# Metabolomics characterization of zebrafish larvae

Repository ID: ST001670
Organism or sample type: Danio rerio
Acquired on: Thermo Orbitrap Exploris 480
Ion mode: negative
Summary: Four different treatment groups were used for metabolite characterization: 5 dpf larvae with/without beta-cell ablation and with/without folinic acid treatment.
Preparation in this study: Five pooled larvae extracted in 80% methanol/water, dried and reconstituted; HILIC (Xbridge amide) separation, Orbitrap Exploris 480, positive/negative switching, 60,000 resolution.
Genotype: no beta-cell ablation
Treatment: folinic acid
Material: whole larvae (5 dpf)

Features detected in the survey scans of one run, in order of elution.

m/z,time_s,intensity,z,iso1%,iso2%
438.090,264,7.2e4,-,-,-
389.055,264,6.8e4,-,-,-
297.059,264,4.2e5,1,14,-
635.195,264,1.3e5,-,-,-
158.021,264,1.2e5,-,-,-
302.051,264,7.5e4,-,-,-
551.137,264,5.9e4,-,-,-
279.233,264,5.6e4,-,-,-
235.060,265,5.4e5,-,-,-
116.929,265,5.1e5,-,-,-
120.032,265,2.7e5,-,-,-
836.517,265,2.5e5,-,-,-
219.051,265,2.3e5,-,-,-
357.080,265,1.3e5,-,-,-
420.080,265,1.1e5,1,41,-
480.120,265,9.8e4,-,-,-
575.173,265,7.2e4,-,-,-
162.893,265,6.4e4,-,-,-
159.894,265,5.5e4,-,-,-
294.044,265,5.4e4,-,-,-
159.939,266,3.0e5,-,-,-
294.056,266,1.3e5,-,-,-
119.035,266,1.2e5,-,-,-
171.030,266,9.4e4,-,-,-
611.158,266,9.0e4,-,-,-
99.009,267,4.6e5,-,-,-
352.043,268,1.9e5,-,-,-
73.522,268,1.2e5,-,-,-
221.039,268,9.2e4,-,-,-
341.051,268,7.2e4,-,-,-
362.072,269,3.3e5,-,-,-
187.024,269,3.0e5,-,-,-
243.034,269,2.4e5,-,-,-
204.942,269,8.7e4,-,-,-
298.042,269,7.9e4,-,-,-
528.149,269,7.1e4,-,-,-
588.170,269,6.4e4,-,-,-
811.511,269,6.1e4,-,-,-
511.351,269,5.7e4,-,-,-
280.031,269,9.4e4,-,-,-
144.992,269,5.6e4,-,-,-
244.985,270,6.1e4,-,-,-
176.028,270,5.5e4,-,-,-
294.067,271,2.5e5,-,-,-
294.113,271,1.3e5,-,-,-
103.004,271,1.1e5,-,-,-
591.181,271,8.4e4,-,-,-
234.083,271,7.0e4,-,-,-
227.202,271,6.5e4,-,-,-
207.040,271,6.0e4,-,-,-
426.090,271,5.5e4,-,-,-
79.030,271,5.8e5,-,-,-
104.025,271,4.3e5,-,-,-
234.051,271,1.7e5,-,-,-
122.025,271,8.6e4,-,-,-
110.000,271,7.6e4,-,-,-
215.073,271,5.6e4,-,-,-
106.986,271,5.6e4,-,-,-
148.040,271,5.5e4,-,-,-
228.000,272,4.6e5,-,-,-
161.936,272,1.7e5,-,-,-
103.015,272,1.1e5,-,-,-
376.088,272,8.2e4,-,-,-
564.344,272,7.1e4,-,-,-
410.095,272,5.4e4,-,-,-
819.529,273,1.0e5,-,-,-
849.548,273,7.9e4,-,-,-
829.607,273,7.3e4,1,54,-
110.976,274,4.1e5,-,-,-
229.997,274,1.6e5,-,-,-
129.042,274,5.4e4,-,-,-
338.074,275,6.5e4,-,-,-
102.010,275,2.2e5,-,-,-
141.020,276,1.3e5,-,-,-
194.906,276,1.1e5,-,-,-
210.983,276,7.0e4,-,-,-
129.019,277,4.5e5,-,-,-
845.544,277,3.0e5,1,52,-
895.560,277,9.5e4,-,-,-
230.998,277,5.7e4,-,-,-
406.067,277,6.1e5,1,14,-
377.055,277,9.7e4,-,-,-
760.492,277,9.0e4,-,-,-
282.252,277,8.2e4,-,-,-
178.037,277,7.0e4,-,-,-
394.010,277,5.4e4,-,-,-
196.045,279,2.0e5,-,-,-
104.021,279,5.7e4,-,-,-
189.034,279,1.6e5,-,-,-
206.068,279,8.2e4,-,-,-
486.111,280,8.9e4,-,-,-
151.040,281,1.9e5,-,-,-
269.106,281,7.0e4,-,-,-
197.046,281,5.6e4,-,-,-
116.929,281,4.4e5,-,-,-
111.009,281,3.2e5,-,-,-
303.003,281,2.5e5,1,12,-
315.003,281,9.2e4,-,-,-
105.017,281,8.4e4,-,-,-
862.560,281,8.4e4,-,-,-
